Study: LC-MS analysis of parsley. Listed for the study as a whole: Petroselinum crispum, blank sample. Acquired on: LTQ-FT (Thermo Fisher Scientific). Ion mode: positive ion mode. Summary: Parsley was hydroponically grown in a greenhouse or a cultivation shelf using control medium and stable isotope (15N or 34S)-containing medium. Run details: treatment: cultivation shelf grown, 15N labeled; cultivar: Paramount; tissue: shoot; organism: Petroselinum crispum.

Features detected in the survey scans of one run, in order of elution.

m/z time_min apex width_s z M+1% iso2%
687.254 12.44 7.6e5 14 1 23 26
885.245 12.44 6.5e5 14 1 36 -
381.079 12.44 5.7e5 19 - - -
522.202 12.44 3.6e5 14 1 27 -
507.191 12.44 2.2e5 17 - - -
325.113 12.49 1.1e6 14 1 12 -
685.239 12.49 9.9e5 14 1 27 -
667.228 12.49 3.8e5 14 - - -
353.084 12.58 2.7e5 18 1 13 -
885.247 12.78 3.0e5 14 1 31 -
783.215 12.82 2.8e5 9 - - -
432.207 12.85 5.2e5 12 - - -
685.238 12.90 1.0e6 28 1 31 -
1027.354 12.90 6.2e5 22 1 45 -
287.089 12.90 4.8e5 16 1 15 -
847.292 12.90 4.2e5 28 1 34 -
523.185 12.90 3.6e5 22 1 18 -
1198.414 12.90 2.7e5 22 2 82 -
1369.477 12.90 2.7e5 22 1 64 -
1189.410 12.90 2.5e5 25 1 58 -
325.112 12.94 4.6e6 22 1 15 3
343.123 12.94 9.2e5 25 1 13 -
487.165 12.94 8.3e5 22 1 20 -
505.174 12.94 6.5e5 22 1 19 6
667.228 12.94 5.1e5 19 1 28 -
388.181 12.94 4.1e5 22 1 15 -
289.091 12.94 2.3e5 22 - - -
381.079 12.98 3.9e6 40 1 14 8
649.217 12.98 1.2e6 17 1 29 8
811.270 12.98 2.1e5 17 1 32 -
459.183 13.03 8.7e5 15 1 17 -
360.149 13.03 7.3e5 33 - - -
363.068 13.03 2.4e5 22 - - -
525.121 13.09 2.9e5 22 1 18 -
705.183 13.14 4.7e5 26 1 28 -
1407.430 13.19 2.5e5 17 1 57 -
1044.383 13.19 2.4e5 25 1 51 -
723.194 13.25 1.9e6 52 1 28 14
1065.311 13.25 7.9e5 25 1 43 23
702.265 13.25 4.7e5 57 1 36 -
783.215 13.30 2.3e5 33 1 28 -
385.133 13.45 3.2e5 16 1 14 -
193.070 13.45 2.4e5 21 - - -
263.016 13.64 1.3e6 24 1 8 6
487.068 13.64 3.8e5 16 1 17 10
249.037 13.78 6.4e5 10 - - -
543.132 13.84 6.2e5 10 - - -
193.070 13.84 3.9e5 20 - - -
607.204 13.90 1.0e6 10 - - -
671.094 13.90 7.0e5 10 - - -
645.157 13.90 2.2e5 13 - - -
299.134 13.90 2.1e5 14 - - -
311.082 13.96 8.0e6 10 1 11 4
310.085 13.96 1.0e6 10 - - -
649.165 13.96 4.3e5 22 - - -
577.146 13.96 3.9e5 10 - - -
333.131 13.96 3.4e5 12 - - -
955.261 13.96 2.7e5 10 - - -
653.197 14.01 2.7e5 18 - - -
409.110 14.14 3.6e5 39 1 17 -
613.136 14.19 3.8e5 22 1 20 16
242.990 14.24 6.5e5 23 1 8 7
237.060 14.24 4.1e5 19 - - -
447.017 14.24 3.6e5 17 1 18 -
585.105 14.30 5.4e5 23 1 23 11
381.079 14.54 6.8e5 50 1 14 8
247.058 14.60 2.5e5 24 - - -
230.990 14.89 9.8e5 41 1 7 6
423.017 14.97 6.7e5 34 1 14 9
647.074 14.97 5.4e5 41 1 27 -
210.061 14.97 2.5e5 38 - - -
855.168 15.05 2.1e5 44 1 38 -
532.135 15.14 4.8e5 41 2 42 -
455.048 15.25 3.2e5 54 1 19 10
663.142 15.32 4.0e5 62 1 25 10
417.196 15.39 5.9e5 87 - - -
540.171 15.39 3.5e5 37 2 46 -
371.154 15.50 2.3e5 91 - - -
209.102 15.50 2.1e5 103 1 10 -
548.203 15.59 5.5e5 44 2 46 -
247.058 15.59 4.0e5 66 1 9 9
444.156 15.69 3.6e5 47 2 41 -
523.214 18.22 2.6e5 58 1 23 -
379.099 18.31 4.2e5 153 1 16 -
358.170 18.31 2.7e5 122 1 14 -
719.235 18.56 2.5e5 135 - - -
311.082 20.31 5.1e6 15 - - -
651.218 20.31 5.3e5 15 1 24 -
333.130 20.45 4.1e5 12 1 13 -
379.099 21.28 4.4e5 155 1 15 10
548.202 21.41 1.1e6 32 2 44 -
547.700 21.41 4.0e5 32 - - -
247.058 21.41 2.6e5 32 1 11 -
417.196 21.45 2.5e6 23 1 18 3
371.154 21.45 9.0e5 23 1 14 -
209.102 21.45 5.7e5 32 - - -
444.156 21.45 5.2e5 32 2 35 -
325.113 21.45 3.6e5 23 1 12 -
533.222 21.45 2.3e5 32 2 46 -
540.216 21.51 2.2e5 29 2 60 -
307.079 21.51 2.2e5 29 1 9 -
470.107 21.56 3.0e5 40 1 29 9
226.128 21.56 2.8e5 36 - - -
358.170 21.66 6.2e5 125 1 14 -
698.306 21.66 2.8e5 123 1 31 14
719.235 22.42 2.6e5 100 1 30 19
385.219 23.41 2.5e5 21 1 17 -
473.235 23.52 3.4e5 24 1 21 -
503.246 23.78 2.4e5 15 1 26 -
388.181 23.83 2.8e5 20 1 15 -
741.300 23.83 2.7e5 12 1 32 -
553.225 23.94 2.2e5 19 1 25 -
698.307 25.02 2.8e6 14 1 32 9
358.170 25.02 1.7e6 17 1 13 -
719.237 25.02 8.2e5 17 1 29 14
473.186 25.02 7.6e5 14 1 20 -
605.229 25.02 5.5e5 12 1 27 -
379.100 25.02 5.3e5 20 1 17 7
386.202 25.02 4.0e5 14 1 16 -
265.092 25.02 4.0e5 12 - - -
295.102 25.02 3.8e5 14 1 11 -
878.307 25.02 2.8e5 14 2 64 -
703.262 25.02 2.5e5 17 1 29 -
708.240 25.02 2.5e5 14 2 58 -
681.281 25.02 2.3e5 14 1 30 -
549.239 25.02 2.2e5 14 1 19 -
1048.375 25.02 2.2e5 14 2 73 -
341.144 25.02 2.1e5 14 1 15 -
543.112 25.13 2.6e5 83 1 23 -
543.112 26.16 8.5e5 18 1 24 -
583.241 26.36 4.4e5 19 2 53 -
472.187 26.36 2.4e5 23 2 41 -
239.058 26.67 5.7e5 25 - - -
583.241 26.84 1.2e6 17 2 50 -
582.738 26.84 6.1e5 17 - - -
445.227 26.84 5.9e5 17 1 20 -
472.187 26.84 5.0e5 20 2 39 -
498.139 26.84 4.5e5 24 1 23 -
223.117 26.84 3.7e5 20 1 8 -
568.262 26.84 3.0e5 20 2 53 -
575.256 26.84 2.9e5 17 2 49 -
385.170 26.84 2.8e5 17 1 17 -
469.185 26.84 2.3e5 24 1 19 20
321.094 27.07 2.7e5 23 1 13 -
300.165 27.07 2.4e5 20 - - -
411.112 27.31 4.2e5 26 1 19 4
474.181 27.31 3.7e5 26 1 20 5
726.338 27.81 1.3e6 19 1 34 9
487.202 27.81 3.0e5 19 1 21 -
411.113 27.86 3.6e5 15 1 16 -
474.181 27.86 2.3e5 15 1 20 -
726.338 28.24 2.3e6 16 1 33 10
372.186 28.24 1.8e6 20 1 15 3
521.235 28.24 1.6e6 23 1 27 5
487.202 28.24 5.9e5 11 1 21 -
295.102 28.24 4.6e5 16 1 14 -
619.244 28.24 4.3e5 11 1 28 -
747.267 28.24 4.2e5 16 1 31 16
393.115 28.24 4.1e5 20 1 18 7
400.217 28.24 3.8e5 16 1 17 -
913.345 28.24 3.3e5 11 2 68 -
355.160 28.24 3.2e5 16 1 15 -
265.091 28.24 2.6e5 14 1 9 -
736.272 28.24 2.6e5 16 2 70 -
709.312 28.24 2.2e5 14 1 33 -
875.388 28.24 2.2e5 16 1 38 -
589.196 28.74 3.2e6 15 1 26 7
606.223 28.74 1.0e6 15 1 28 -
312.129 28.74 9.5e5 21 1 10 -
543.155 28.74 7.0e5 15 1 22 5
277.091 28.74 5.4e5 21 1 13 -
627.153 28.74 3.8e5 21 1 24 12
497.113 28.74 3.4e5 15 1 22 -
333.058 28.74 3.2e5 21 1 11 7
249.060 28.74 2.5e5 18 - - -
936.203 28.74 2.3e5 15 1 68 30
655.244 28.74 2.2e5 18 - - -
525.144 28.74 2.1e5 15 1 20 -
461.178 28.88 2.4e6 23 1 23 4
755.273 28.88 2.1e5 22 1 33 -
521.235 28.94 3.2e5 14 1 25 -
167.083 28.94 2.1e5 21 - - -
589.196 29.23 1.3e6 14 1 26 -
606.223 29.23 4.9e5 17 1 27 -
543.155 29.23 2.7e5 17 1 18 -
729.352 29.67 5.0e5 14 1 35 -
382.207 29.67 2.9e5 20 1 17 -
825.322 30.73 5.9e5 12 1 36 11
339.092 30.73 5.0e5 36 1 13 2
430.191 30.73 4.0e5 36 1 20 -
413.165 30.73 2.7e5 36 1 17 -
413.202 30.73 2.2e5 30 1 18 -
314.180 30.93 8.4e5 21 1 11 3
342.212 30.93 3.9e5 37 1 14 3
335.110 30.93 3.5e5 21 1 12 4
297.154 30.93 2.7e5 19 1 12 -
610.327 30.93 2.4e5 19 1 28 6
446.222 31.14 3.7e5 18 1 19 -
467.152 31.19 2.1e5 15 1 19 -
487.199 31.92 2.7e5 36 1 28 4
